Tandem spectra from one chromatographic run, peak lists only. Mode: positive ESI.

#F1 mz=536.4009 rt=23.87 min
105.0846 1.6, 277.2156 2.0, 380.3498 1.8, 404.2270 4.2, 515.3605 1.9, 516.3524 8.0, 517.3683 6.4, 533.1382 1.6, 533.3792 60.1, 533.9417 2.7, 534.3811 64.4, 534.7256 2.2, 534.8578 2.4, 536.3974 100.0

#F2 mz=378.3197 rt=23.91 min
102.0932 6.8, 123.0410 9.1, 145.1220 100.0, 271.2236 7.6, 316.0233 7.3, 316.2308 13.8, 320.2257 9.1, 332.1941 8.7, 340.9950 6.9, 359.2204 9.1, 360.2260 7.1, 361.2194 9.2, 361.2902 9.7, 362.3162 9.9

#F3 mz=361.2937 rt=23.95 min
91.0647 6.9, 105.0306 100.0, 106.0374 33.7, 109.0976 9.9, 119.0872 8.6, 121.0965 7.3, 145.0519 8.2, 163.0781 20.9, 257.1409 9.1, 307.2574 6.9, 330.1583 7.8, 341.3235 9.1, 343.1004 8.6, 343.2550 10.8

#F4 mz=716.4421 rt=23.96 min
101.0559 18.8, 103.0526 8.6, 105.0680 80.5, 121.0598 7.3, 129.0810 7.8, 133.0882 6.8, 307.2662 8.8, 491.3021 6.9, 595.3467 14.5, 596.3368 10.3, 699.4049 51.9, 700.4188 27.4, 701.4095 9.3, 716.4418 100.0

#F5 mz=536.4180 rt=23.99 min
95.0811 3.7, 109.1003 4.1, 121.1021 2.8, 263.2412 2.4, 307.2600 100.0, 308.2629 17.1, 309.2773 4.0, 325.2672 9.7, 501.3819 8.5, 502.3731 4.2, 533.3835 7.9, 534.3849 6.2

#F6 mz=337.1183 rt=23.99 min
106.0597 1.5, 115.0475 5.5, 116.0508 2.4, 261.1079 1.7, 271.2078 1.6, 273.0532 2.3, 277.1003 5.6, 305.0927 67.8, 306.0876 11.9, 306.7091 1.7, 320.1378 2.0, 323.0963 3.1, 335.2202 1.9, 337.1187 100.0

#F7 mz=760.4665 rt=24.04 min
103.0520 3.9, 105.0688 33.5, 121.0653 6.2, 147.0772 3.7, 283.1843 3.4, 373.2103 4.5, 417.2218 3.7, 639.3658 11.2, 743.4291 30.5, 744.4260 19.9, 745.4285 4.0, 746.4396 4.2, 758.5549 4.4, 760.4586 100.0

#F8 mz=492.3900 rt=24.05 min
91.0492 2.5, 95.0836 8.3, 105.0661 7.1, 107.0764 2.3, 109.0971 3.8, 130.0398 15.2, 307.2621 100.0, 308.2693 15.0, 309.2650 7.0, 325.2716 9.1, 413.3147 6.7, 414.3239 4.6, 457.3436 4.9, 458.3345 3.6

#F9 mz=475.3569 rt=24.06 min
95.0760 32.6, 105.0831 34.8, 109.0330 32.0, 121.0991 29.8, 293.1979 39.9, 307.2518 100.0, 308.2593 60.1, 313.0515 32.6, 327.1325 37.1, 365.1004 46.1, 419.3584 31.5, 433.2196 30.3, 438.3254 32.0, 473.3375 38.8

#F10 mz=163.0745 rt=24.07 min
102.0395 7.7, 103.0526 36.5, 103.2677 8.7, 105.0681 100.0, 105.1781 20.2, 105.3207 12.5, 105.3922 12.5

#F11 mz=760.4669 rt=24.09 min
105.0694 60.3, 106.0703 7.1, 133.0820 3.2, 309.1992 2.9, 327.1923 3.0, 353.2177 2.8, 373.2169 8.9, 374.2191 4.3, 639.3706 17.1, 640.3734 6.8, 743.4357 38.9, 744.4356 21.0, 745.4489 5.5, 760.4639 100.0

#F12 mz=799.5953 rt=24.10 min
100.0377 13.7, 102.0871 24.7, 113.1224 12.5, 201.1356 15.7, 270.0292 11.6, 340.3566 12.0, 361.2401 100.0, 362.2442 21.4, 443.2593 15.1, 473.2044 14.9, 495.3310 11.0, 639.4713 75.5, 640.4735 51.8, 799.5859 50.8

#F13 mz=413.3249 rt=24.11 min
91.0514 66.2, 105.0670 59.7, 107.0833 71.5, 279.1986 79.2, 286.1043 81.8, 295.2932 63.7, 297.9577 53.2, 307.2571 63.7, 308.2542 63.7, 371.1641 75.3, 377.2698 100.0, 396.3460 68.8, 397.3302 94.8, 410.2844 62.3

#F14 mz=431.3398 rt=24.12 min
105.0655 65.6, 109.0995 40.6, 119.0847 33.1, 221.1432 30.6, 307.2570 100.0, 308.2658 53.1, 335.2796 36.2, 339.9319 28.8, 365.2242 37.5, 383.0479 28.8, 411.3856 29.4, 415.2141 35.6, 415.3113 35.0, 415.4204 30.0

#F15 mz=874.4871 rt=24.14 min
148.9048 63.3, 319.2517 77.2, 324.0762 72.1, 340.0925 72.1, 387.1874 69.6, 412.3068 73.4, 424.3112 65.8, 434.2243 63.3, 515.3752 64.6, 516.2484 100.0, 532.1866 67.1, 532.4221 72.1, 840.5505 64.6, 858.6381 68.4

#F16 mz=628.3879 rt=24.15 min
97.0972 14.0, 105.0673 99.2, 106.0751 12.1, 264.1311 12.3, 267.1449 12.0, 308.2615 15.8, 309.2681 15.3, 403.2216 24.5, 507.2960 87.7, 508.2911 14.0, 611.3521 100.0, 612.3505 21.0, 613.3764 14.7, 628.3896 69.6

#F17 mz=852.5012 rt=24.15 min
111.1109 46.9, 282.0382 54.1, 311.1269 46.9, 337.2479 51.4, 347.2390 54.1, 355.2748 61.3, 371.2069 45.0, 380.3091 43.2, 381.2230 43.2, 429.1283 44.1, 493.2624 100.0, 495.2302 45.0, 515.3369 46.9, 665.3951 74.8

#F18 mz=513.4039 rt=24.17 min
105.0685 12.7, 107.0836 10.6, 277.2520 10.4, 289.2477 24.7, 290.2515 11.8, 307.2627 18.1, 355.3030 10.2, 373.3025 25.0, 423.3666 20.2, 441.3663 91.7, 442.3742 23.8, 459.3821 100.0, 460.3797 35.0, 477.3892 31.1

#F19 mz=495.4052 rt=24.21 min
101.0004 7.4, 121.1058 6.0, 130.0418 100.0, 307.2542 12.2, 325.2741 7.1, 331.3883 4.7, 413.3255 42.3, 414.3351 12.4, 421.1859 5.3, 423.3606 10.9, 441.3582 12.5, 459.3653 16.2, 493.2894 7.4, 493.4089 6.7

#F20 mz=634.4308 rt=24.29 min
119.0475 65.8, 270.0418 50.0, 307.2519 100.0, 331.2291 52.6, 335.2273 50.9, 338.0962 68.4, 346.2252 52.6, 385.1880 55.3, 421.2263 65.8, 500.3440 67.5, 617.2482 59.6, 631.3318 51.8, 632.3817 85.9, 634.4238 62.3

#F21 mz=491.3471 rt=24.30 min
107.0815 23.1, 125.0772 11.3, 130.0378 25.6, 263.2442 19.0, 302.3294 10.5, 307.2676 46.5, 350.2621 11.4, 367.2655 12.5, 369.1606 13.5, 392.3476 11.3, 413.3175 100.0, 414.3216 27.7, 475.2769 11.3, 489.3120 15.3

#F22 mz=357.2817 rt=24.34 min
107.0868 59.6, 121.1056 43.3, 126.1220 39.4, 257.0862 41.4, 282.1341 45.2, 299.1318 41.4, 305.2487 100.0, 307.0615 43.3, 321.2367 66.4, 322.2011 43.3, 329.1245 41.4, 339.2922 56.7, 341.1008 46.1, 355.1973 57.7

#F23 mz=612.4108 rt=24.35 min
147.0941 40.0, 291.2248 100.0, 313.0188 33.3, 316.1091 74.7, 339.2036 40.7, 352.7398 41.3, 459.2336 32.7, 461.0237 34.0, 473.3922 39.3, 524.2551 38.7, 540.8097 34.0, 571.3299 36.0, 605.2786 34.0, 610.4140 81.3

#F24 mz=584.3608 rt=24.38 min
105.0674 68.5, 311.2929 19.8, 313.1881 19.6, 359.2048 94.7, 360.2036 24.0, 373.2109 18.4, 393.0457 17.3, 411.3669 37.7, 419.2406 26.0, 463.2651 100.0, 549.3605 24.9, 565.5335 16.2, 567.3274 61.2, 568.3431 28.5

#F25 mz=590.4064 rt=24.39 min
101.0672 70.9, 105.0660 63.3, 271.1183 67.1, 287.1137 69.6, 291.2405 94.9, 293.1993 64.6, 343.1153 92.5, 384.2416 100.0, 391.4259 76.0, 421.2409 82.3, 447.3332 70.9, 581.8699 94.9, 588.0900 72.2, 588.2971 65.8

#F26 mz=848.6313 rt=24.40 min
275.0952 17.3, 349.2522 28.5, 367.3141 17.3, 371.1022 29.4, 430.3225 15.8, 465.3427 30.6, 466.3373 16.7, 600.4565 18.0, 640.4230 21.7, 699.3232 25.1, 831.5835 34.1, 832.5963 65.3, 833.6060 32.5, 848.6262 100.0

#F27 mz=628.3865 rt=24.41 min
105.0668 100.0, 269.1585 11.6, 309.1848 5.8, 374.2180 6.2, 401.2149 6.9, 403.2336 20.0, 507.2921 86.6, 508.2986 33.0, 509.2956 8.3, 611.3649 39.8, 612.3678 15.5, 625.3707 6.2, 626.5060 6.4, 628.3820 41.1

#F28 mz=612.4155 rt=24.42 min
130.0412 47.0, 133.0855 55.6, 186.1101 49.6, 270.0219 50.4, 291.2080 54.7, 335.2548 64.1, 341.0367 46.1, 347.2419 77.8, 365.0511 47.0, 367.2295 75.2, 418.3215 47.9, 485.3397 72.7, 609.5376 53.9, 610.3942 100.0

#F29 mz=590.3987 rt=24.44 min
131.0667 34.7, 262.1238 34.7, 263.1877 44.7, 289.6899 40.0, 291.2250 100.0, 316.1338 34.0, 320.2421 58.0, 335.2532 80.7, 425.3160 34.7, 471.4203 48.7, 472.2844 37.3, 473.3638 36.7, 520.3324 46.7, 557.3406 44.0

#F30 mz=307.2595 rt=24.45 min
91.0529 13.3, 94.0800 6.0, 105.0654 14.3, 112.1166 14.0, 119.0775 15.2, 123.0191 13.0, 147.9879 6.3, 173.1896 6.7, 260.0230 12.4, 287.2288 9.8, 289.2275 15.2, 291.2535 11.7, 305.2018 4.1, 307.2622 100.0

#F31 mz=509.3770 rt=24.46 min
109.0937 48.4, 115.0459 37.9, 299.2275 45.1, 315.2361 51.6, 371.2569 41.2, 419.3341 37.3, 429.3165 58.2, 439.3570 43.2, 453.3198 51.6, 455.3515 100.0, 457.2867 38.6, 470.3753 53.0, 479.2742 73.9, 507.3215 56.2

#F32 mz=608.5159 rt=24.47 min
270.0169 8.1, 273.1760 4.3, 293.2080 5.5, 319.1162 4.6, 320.2563 4.4, 321.2224 5.6, 382.1821 4.4, 388.2443 6.2, 521.8201 4.5, 564.3649 4.4, 575.4504 4.8, 590.3172 4.8, 593.3995 4.3, 608.5108 100.0

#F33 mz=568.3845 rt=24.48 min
105.0677 50.6, 121.0699 52.5, 133.0897 87.5, 134.0915 41.3, 265.1570 51.3, 270.0239 100.0, 271.0300 49.4, 289.1509 46.9, 291.2170 63.8, 309.2340 43.1, 320.2557 50.0, 453.3592 52.5, 553.2743 55.0, 566.2545 59.4

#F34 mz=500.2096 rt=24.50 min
111.0206 10.6, 294.2103 5.3, 331.0991 6.1, 447.3116 7.1, 455.2672 6.1, 468.1880 12.3, 469.1673 6.7, 482.3988 9.6, 483.3799 6.0, 484.3477 6.0, 486.1914 33.9, 487.2013 10.7, 498.3659 8.6, 500.2083 100.0

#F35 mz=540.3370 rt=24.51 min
105.0661 97.2, 109.0956 17.0, 270.0268 24.2, 292.0634 25.5, 315.1773 83.9, 337.2341 20.6, 419.2420 100.0, 487.3361 20.5, 501.2860 18.6, 505.3457 47.8, 506.3611 26.1, 523.3324 21.7, 537.3367 18.8, 538.3429 18.8

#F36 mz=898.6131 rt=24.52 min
121.0727 65.1, 308.2766 74.6, 315.1941 58.7, 349.1019 90.5, 363.2221 68.3, 421.2494 88.9, 424.3287 60.3, 443.2809 65.1, 495.3945 100.0, 535.3998 58.7, 602.2274 100.0, 653.2789 58.7, 762.5794 60.3, 883.6115 77.8

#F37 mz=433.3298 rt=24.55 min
95.0778 28.6, 125.0890 28.6, 252.1042 32.6, 266.1734 42.8, 279.1958 29.7, 293.2057 28.0, 328.2101 32.6, 335.1289 74.9, 343.2228 29.2, 397.2983 100.0, 398.3091 30.9, 415.2301 28.0, 415.3282 42.3, 431.2686 37.7

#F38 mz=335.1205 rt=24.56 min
97.9848 27.9, 130.0424 54.4, 260.1692 27.2, 273.0955 33.1, 273.2542 25.0, 275.2689 40.4, 284.2733 27.2, 301.2382 25.7, 305.2440 24.3, 316.1578 25.7, 317.1999 25.0, 329.0374 30.2, 333.1620 66.9, 335.1193 100.0

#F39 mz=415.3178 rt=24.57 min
92.0531 15.6, 105.0657 15.0, 110.0511 14.7, 117.1022 21.4, 143.0889 15.6, 296.7836 13.7, 302.0972 100.0, 313.2751 14.4, 323.1579 13.4, 357.3711 14.1, 359.1034 16.6, 381.1997 15.0, 397.3205 17.2, 413.3500 15.3

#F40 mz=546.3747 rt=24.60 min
89.0528 26.4, 105.0665 39.4, 107.0772 48.1, 291.2371 100.0, 292.2256 60.2, 335.2494 33.3, 341.1941 32.9, 384.2832 25.0, 397.2531 47.7, 403.2151 25.5, 441.3613 27.8, 478.3858 25.9, 495.4128 25.9, 544.4594 25.9

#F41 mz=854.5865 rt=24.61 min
257.1983 45.9, 344.1332 77.9, 403.1281 41.0, 425.1062 45.9, 477.2648 36.9, 479.1129 50.8, 535.3857 100.0, 537.4296 41.8, 543.8192 36.9, 548.3167 35.3, 614.3939 41.8, 702.1851 36.1, 742.1376 36.1, 749.5176 35.3

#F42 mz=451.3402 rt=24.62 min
103.0499 24.4, 105.0683 100.0, 106.0686 25.4, 107.0889 24.8, 111.0749 22.9, 115.0445 16.5, 125.0961 23.2, 325.2836 18.4, 397.3012 51.1, 398.2976 18.7, 400.3244 18.1, 415.3145 23.2, 421.2621 16.5, 449.3427 51.1

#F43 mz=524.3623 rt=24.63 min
270.0679 48.3, 288.1120 29.6, 291.2309 100.0, 317.2516 45.7, 319.2590 38.7, 325.0984 30.4, 343.1205 43.9, 437.3381 37.4, 455.3533 70.0, 473.3604 90.9, 487.3367 29.1, 521.4127 33.0, 522.2140 30.9, 522.4053 55.7

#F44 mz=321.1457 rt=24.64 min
109.0656 100.0, 133.0929 58.3, 135.0213 61.6, 143.0855 65.0, 267.2013 41.7, 284.2270 66.7, 285.2256 55.0, 287.2409 45.0, 290.9531 25.0, 302.1872 86.7, 312.3678 58.3, 319.2107 93.3

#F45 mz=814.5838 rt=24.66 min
311.2032 21.4, 320.1095 22.4, 353.2473 100.0, 354.2581 28.1, 355.2562 60.5, 356.2595 34.2, 589.9153 21.7, 680.2550 23.1, 726.5024 29.2, 762.5367 53.0, 763.5437 20.6, 780.5777 22.1, 798.5518 45.2, 814.5848 38.1

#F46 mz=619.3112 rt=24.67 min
254.0876 7.3, 301.1678 7.0, 307.1489 7.5, 321.1472 100.0, 322.1442 17.9, 323.1604 16.0, 343.1340 10.0, 362.1679 12.7, 413.2717 7.9, 449.2760 9.0, 483.3006 8.4, 523.2537 6.7, 603.4089 11.1, 617.4180 18.1

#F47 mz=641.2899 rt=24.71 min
130.0473 10.4, 131.0840 4.7, 133.0806 6.5, 175.0757 5.7, 270.0278 6.4, 327.1959 8.6, 343.1294 100.0, 344.1321 12.7, 345.2220 7.1, 386.1723 7.4, 411.2572 9.8, 589.3605 10.3, 625.4778 8.1, 641.2869 6.3

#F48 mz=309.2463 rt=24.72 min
95.0770 68.4, 97.9492 19.3, 105.0671 100.0, 109.0966 61.4, 111.0941 50.9, 113.0915 70.1, 148.1332 75.4, 251.2124 54.4, 264.0320 64.9, 293.2649 77.1, 294.2311 49.1, 307.2574 94.7

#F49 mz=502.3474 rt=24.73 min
91.0505 50.7, 104.0637 18.7, 105.0835 26.2, 110.0580 18.4, 117.0717 26.9, 121.0653 33.7, 133.0883 82.7, 279.1963 25.5, 291.2312 100.0, 309.1710 27.9, 441.2912 21.1, 466.3867 18.7, 499.3567 22.8, 500.4024 83.0

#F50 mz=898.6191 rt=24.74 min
115.0840 67.1, 133.0812 64.3, 143.0808 55.7, 312.1173 68.6, 343.1208 75.7, 360.0875 68.6, 396.9987 68.6, 411.2066 57.1, 427.3916 68.6, 483.2620 100.0, 485.0696 52.9, 501.2802 62.8, 635.2009 52.9, 882.5632 71.4

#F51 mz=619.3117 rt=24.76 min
107.0982 5.7, 301.1203 5.5, 307.1499 11.0, 321.1511 100.0, 322.1448 12.4, 339.1756 9.3, 362.1655 12.8, 428.2932 5.5, 452.3093 5.6, 485.3883 6.1, 547.3401 7.1, 599.4310 6.6, 604.4086 7.1, 617.3911 8.6

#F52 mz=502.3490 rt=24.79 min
89.0535 16.0, 91.0514 17.1, 93.0683 17.9, 109.0920 12.6, 121.0634 65.6, 133.0876 32.7, 289.2513 12.1, 291.2274 100.0, 292.2186 13.5, 299.2367 13.1, 397.2430 14.8, 459.2834 20.5, 483.3359 12.9, 500.4005 18.8

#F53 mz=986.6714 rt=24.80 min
133.0759 11.8, 135.0765 11.6, 272.0445 13.7, 289.2311 9.4, 291.2350 19.1, 305.2459 10.3, 392.2568 10.1, 517.4532 12.7, 553.4160 9.7, 687.2747 10.3, 717.1273 10.1, 970.6292 22.1, 971.6388 10.3, 986.6679 100.0

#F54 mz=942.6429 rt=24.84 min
119.0395 34.8, 270.0135 74.1, 286.0314 43.8, 292.2255 33.9, 343.1289 100.0, 344.1603 50.9, 479.3117 34.8, 489.2678 39.3, 517.4112 36.6, 518.3783 36.6, 535.3475 36.6, 625.4719 36.6, 720.9648 39.3, 927.5892 42.0

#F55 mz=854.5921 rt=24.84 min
89.0467 36.3, 106.0557 38.7, 151.1370 38.7, 274.1416 36.3, 292.2198 39.5, 343.1219 50.8, 404.9998 38.7, 461.2977 40.3, 486.3333 46.0, 496.0921 50.0, 558.3695 34.7, 838.5818 100.0, 839.5496 55.7, 854.5988 62.1

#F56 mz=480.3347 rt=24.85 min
91.0491 37.3, 105.0754 24.5, 121.0646 43.6, 133.0846 32.2, 281.1891 44.2, 283.1749 20.5, 291.2299 100.0, 305.1833 18.9, 335.2639 20.3, 343.1277 57.2, 415.2490 20.5, 443.2719 22.1, 461.2898 55.2, 462.2802 23.9

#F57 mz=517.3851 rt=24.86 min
130.0469 2.5, 176.0871 2.9, 270.0760 12.1, 288.0837 16.6, 291.2303 2.8, 312.1248 2.0, 338.1017 1.8, 379.1060 2.0, 397.2415 1.7, 404.1322 8.3, 422.2654 1.7, 438.4334 2.2, 515.3283 3.3, 517.3832 100.0

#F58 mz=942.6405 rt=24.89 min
133.0838 73.6, 274.1587 52.7, 279.0527 61.5, 291.2304 95.6, 319.1519 52.7, 340.2444 53.9, 343.1261 60.4, 408.2201 49.4, 421.2827 48.3, 498.7928 48.3, 630.3947 49.4, 926.6411 93.4, 927.5948 100.0, 942.6386 62.6

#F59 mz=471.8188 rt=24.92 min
92.0429 59.4, 99.0231 60.4, 121.0605 99.0, 123.1223 55.2, 132.0886 64.6, 135.1053 53.1, 291.2202 79.2, 401.3094 52.1, 409.2789 61.5, 415.0742 61.5, 419.2744 63.5, 421.2788 82.3, 434.3168 53.1, 470.2125 100.0

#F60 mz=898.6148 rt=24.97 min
133.0756 32.5, 147.1052 31.8, 168.0522 32.5, 291.2191 41.6, 343.1216 63.6, 344.1279 100.0, 345.1289 31.8, 411.3553 40.3, 479.2896 33.1, 603.4074 32.5, 622.2975 41.6, 623.2707 33.1, 882.6065 44.2, 883.5905 66.9

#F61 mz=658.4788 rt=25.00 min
271.2232 5.3, 316.1139 12.1, 321.1393 15.3, 343.1351 47.4, 344.1279 19.9, 345.1278 11.4, 359.0986 11.9, 359.2679 6.6, 362.1777 6.4, 383.2054 100.0, 384.2152 16.2, 641.4428 63.2, 642.4382 23.5, 656.4829 12.5

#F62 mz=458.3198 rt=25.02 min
91.0521 100.0, 93.0677 47.1, 119.0803 59.2, 121.0773 44.0, 133.0829 50.2, 291.2366 58.1, 292.2349 37.2, 315.1774 42.4, 317.2279 33.5, 335.2601 45.0, 378.1261 32.5, 386.2453 31.9, 441.3586 37.7, 456.3849 35.6

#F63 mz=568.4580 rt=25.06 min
102.0880 13.4, 103.0916 2.5, 123.1075 2.5, 279.1491 2.0, 291.2535 1.9, 293.1939 3.4, 301.1262 2.6, 311.2955 14.6, 312.3029 2.3, 328.3247 2.5, 368.3482 34.0, 369.3486 5.9, 421.1870 2.0, 568.4537 100.0

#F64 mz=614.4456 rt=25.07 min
95.0792 9.0, 133.0896 6.2, 279.6933 5.7, 309.1818 5.7, 316.1225 9.8, 337.1696 5.2, 338.0959 6.9, 339.1068 6.1, 359.2781 20.4, 415.2601 5.6, 509.3396 7.3, 597.4167 84.8, 598.4160 24.6, 614.4445 100.0

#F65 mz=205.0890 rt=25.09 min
121.0403 29.3, 121.3204 22.8, 149.0301 100.0, 182.0839 33.7

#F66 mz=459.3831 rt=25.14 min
91.0508 31.6, 95.0816 51.9, 97.0590 27.2, 105.0649 29.4, 107.0773 83.4, 109.0950 100.0, 111.0793 32.3, 117.0683 29.8, 119.0808 29.8, 125.0995 50.4, 271.2478 39.0, 355.3043 41.9, 441.3474 32.3, 457.2686 41.2

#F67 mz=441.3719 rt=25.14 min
83.0491 39.0, 97.0911 44.9, 102.0923 100.0, 105.0613 44.9, 107.0847 95.6, 109.0942 29.4, 271.2410 33.1, 324.0820 74.3, 326.2955 28.0, 357.2967 33.8, 374.2043 28.7, 423.3669 92.7, 424.3071 31.6, 425.3274 52.2

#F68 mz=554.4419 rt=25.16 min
102.0903 15.3, 115.0399 2.5, 123.1209 1.6, 128.0984 2.0, 277.2262 1.3, 283.2587 17.5, 340.3199 35.9, 341.3219 6.7, 343.1376 2.5, 366.3358 1.4, 504.3669 1.4, 534.3350 1.4, 552.4843 2.2, 554.4426 100.0

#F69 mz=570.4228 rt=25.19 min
121.0300 13.0, 123.1183 11.4, 133.0853 9.1, 149.0233 66.8, 279.1537 100.0, 293.2221 7.8, 301.1334 39.2, 359.2786 11.3, 368.3519 17.5, 403.3038 8.0, 553.3939 94.9, 554.3951 13.1, 568.4731 8.9, 570.4177 74.3

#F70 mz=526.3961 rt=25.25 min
95.0803 26.7, 105.0684 11.1, 107.0862 9.1, 109.0961 21.3, 121.0599 9.4, 130.0426 100.0, 133.0898 15.5, 271.2242 13.4, 327.2000 11.3, 437.3348 16.2, 473.3486 8.9, 493.3466 10.0, 509.3615 68.6, 510.3689 9.6

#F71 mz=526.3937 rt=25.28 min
107.0804 29.0, 109.0987 15.8, 113.0104 30.2, 130.0410 100.0, 133.0833 24.2, 227.1967 12.9, 319.2480 12.1, 359.2979 14.4, 473.3626 13.3, 509.3728 70.0, 510.3597 38.9, 523.3392 12.1, 524.5459 13.4, 526.3866 29.5

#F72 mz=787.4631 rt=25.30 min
97.0655 1.9, 133.1118 2.3, 306.1029 1.8, 333.0869 1.9, 334.7805 2.7, 381.0668 2.1, 419.1295 1.9, 462.3404 2.5, 495.4436 1.9, 542.2567 2.6, 717.2733 1.9, 741.5199 1.9, 773.5387 2.7, 787.4613 100.0

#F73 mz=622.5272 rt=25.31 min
97.0763 6.0, 270.0291 4.6, 271.1579 4.7, 291.1761 4.3, 305.1997 4.8, 319.2172 4.3, 321.1445 16.2, 324.2609 7.2, 343.1309 31.9, 345.2365 7.1, 482.3683 4.2, 618.7800 4.3, 620.4297 6.1, 622.5238 100.0

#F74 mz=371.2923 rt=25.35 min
95.0750 5.7, 105.0688 9.9, 109.0995 17.6, 119.0908 5.7, 135.1173 5.7, 247.1630 4.4, 289.2123 4.5, 319.2215 4.9, 335.2899 5.3, 339.2583 7.3, 341.2694 6.2, 352.3407 4.9, 369.3250 5.6, 371.2893 100.0

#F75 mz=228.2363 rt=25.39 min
88.0698 18.0, 97.1061 7.8, 100.0795 9.6, 101.0057 8.4, 102.0887 100.0, 103.9931 2.5, 113.0284 2.9, 116.1035 14.1, 121.1003 9.6, 133.0681 8.6, 228.2326 14.5

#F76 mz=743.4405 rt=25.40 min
161.1476 1.2, 270.0385 1.9, 302.1234 1.7, 353.1949 1.3, 423.3129 1.5, 429.2865 2.3, 444.3741 1.2, 445.2778 2.6, 446.2931 1.8, 447.2833 1.3, 727.4256 1.3, 727.5617 1.7, 741.4517 5.4, 743.4329 100.0

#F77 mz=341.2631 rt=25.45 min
91.0502 1.0, 105.0638 1.0, 109.0633 1.1, 111.0018 0.8, 117.0686 0.7, 232.0758 0.7, 234.9491 0.9, 287.2242 1.7, 301.1380 6.4, 305.2517 2.4, 324.2599 1.4, 325.8962 0.9, 329.8062 0.7, 341.2663 100.0

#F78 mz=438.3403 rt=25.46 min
79.0515 38.0, 95.0845 37.2, 105.0756 38.9, 107.0833 39.7, 109.1127 68.6, 117.0650 37.2, 123.1285 37.2, 227.1910 36.4, 300.1359 38.9, 324.0764 42.1, 405.2805 36.4, 419.3264 100.0, 421.3265 38.9, 436.3931 36.4

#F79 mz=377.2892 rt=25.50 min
93.0617 18.6, 133.0839 16.0, 165.0483 14.7, 172.1336 12.4, 190.1124 11.4, 227.1982 10.4, 291.1872 12.1, 305.2409 16.9, 343.1833 9.8, 359.2607 14.7, 361.3129 14.7, 363.2995 31.6, 375.1170 10.1, 375.2481 100.0

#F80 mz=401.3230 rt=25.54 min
95.0755 8.8, 128.0694 9.4, 277.2202 66.4, 278.2204 19.8, 293.1976 12.3, 295.2279 100.0, 296.2294 56.4, 302.1497 8.4, 341.2586 9.6, 347.2694 13.2, 365.3034 48.6, 366.3074 29.2, 367.3202 14.8, 399.2755 72.6

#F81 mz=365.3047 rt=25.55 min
95.0941 45.7, 109.0997 38.8, 125.1544 25.0, 130.0384 100.0, 149.1194 41.4, 277.2198 32.8, 295.2222 67.2, 296.2249 31.9, 297.2697 29.3, 343.1924 38.8, 348.2633 52.6, 349.2342 26.7, 350.2721 28.4, 363.1941 36.2

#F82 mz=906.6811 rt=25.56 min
94.9328 98.4, 117.0843 55.6, 360.0417 61.9, 370.2152 76.2, 379.2875 68.3, 409.0914 76.2, 423.3210 100.0, 430.3374 54.0, 489.3781 71.4, 502.3240 60.3, 541.2477 63.5, 559.2572 61.9, 564.4379 61.9, 904.5878 68.3

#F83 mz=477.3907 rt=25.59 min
95.0830 43.7, 105.0684 95.1, 107.0822 48.7, 109.1146 33.1, 281.1956 49.7, 343.1422 46.7, 425.2573 34.1, 441.3858 32.5, 443.2979 41.1, 444.2441 54.7, 459.3736 44.0, 461.2779 100.0, 462.2895 32.8, 475.3428 36.1

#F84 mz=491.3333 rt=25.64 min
95.0812 1.1, 97.0591 0.7, 109.1052 0.9, 361.2130 0.8, 411.3284 0.8, 427.2960 0.8, 442.8968 0.8, 473.3301 1.3, 474.3916 0.8, 488.4016 1.1, 488.8082 0.9, 489.0434 0.8, 489.3305 1.9, 491.3320 100.0

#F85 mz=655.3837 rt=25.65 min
273.2047 1.2, 312.7396 1.2, 343.1262 2.9, 469.3140 1.9, 493.2404 1.3, 517.3967 3.2, 518.3853 2.8, 620.5036 1.2, 635.3846 1.5, 639.4589 1.3, 651.9729 1.3, 652.4135 1.2, 653.4010 7.5, 655.3840 100.0

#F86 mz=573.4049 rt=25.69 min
107.0806 12.6, 121.0657 13.2, 149.0196 15.3, 291.2331 28.8, 297.2383 100.0, 301.1291 11.5, 301.2554 18.4, 302.2816 12.3, 309.1933 11.5, 335.2498 14.2, 423.2969 12.5, 517.4079 17.2, 570.5040 12.5, 571.4941 13.2

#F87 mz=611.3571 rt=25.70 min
133.0848 1.1, 137.0706 1.1, 270.0295 1.7, 311.1283 1.7, 343.1136 3.2, 349.2339 1.4, 365.1996 1.1, 367.3394 1.1, 431.3446 1.2, 490.2950 1.2, 546.3204 1.3, 595.4629 1.3, 609.3645 2.8, 611.3566 100.0

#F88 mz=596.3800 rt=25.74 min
270.0260 3.6, 299.1012 3.8, 319.2240 4.5, 323.2578 3.8, 347.1558 4.5, 423.3010 3.4, 457.3454 4.0, 509.2707 8.8, 510.2712 4.6, 576.3979 7.3, 577.4031 2.8, 593.4370 3.6, 594.4344 4.0, 596.3821 100.0

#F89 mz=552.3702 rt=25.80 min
127.0370 34.4, 265.1360 23.2, 287.1431 23.2, 292.2317 37.6, 317.2532 27.6, 337.2568 22.8, 402.2382 22.8, 406.2313 39.2, 423.2972 27.2, 465.2365 100.0, 473.3380 38.0, 532.3840 56.8, 550.3773 56.4, 550.5940 26.0

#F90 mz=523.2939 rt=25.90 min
130.0376 10.7, 137.0966 2.6, 270.0684 4.2, 288.0851 2.4, 289.0702 2.5, 301.1440 3.6, 463.4079 1.7, 471.3494 2.2, 481.3481 2.3, 489.3301 3.5, 520.1971 2.0, 521.2168 2.1, 521.3365 3.1, 523.2965 100.0

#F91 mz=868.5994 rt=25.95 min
231.8312 29.9, 273.0477 35.8, 308.2602 44.0, 317.1134 35.8, 413.3620 33.6, 424.3042 31.3, 428.2263 32.1, 455.4102 31.3, 484.4832 30.6, 486.9892 36.6, 501.2733 100.0, 514.2997 39.6, 606.3918 31.3, 709.5883 37.3

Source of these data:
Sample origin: Bacteria (unidentified marine isolate)
Mass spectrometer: micrOTOF-Q II
Extract: ethyl acetate
Insecticidal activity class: C
Method: C18 reverse phase, ESI positive, micrOTOF-Q II
Medium: A1 liquid medium
Material: bacterial culture extract
Data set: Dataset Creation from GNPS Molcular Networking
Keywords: Marine, Bacteria
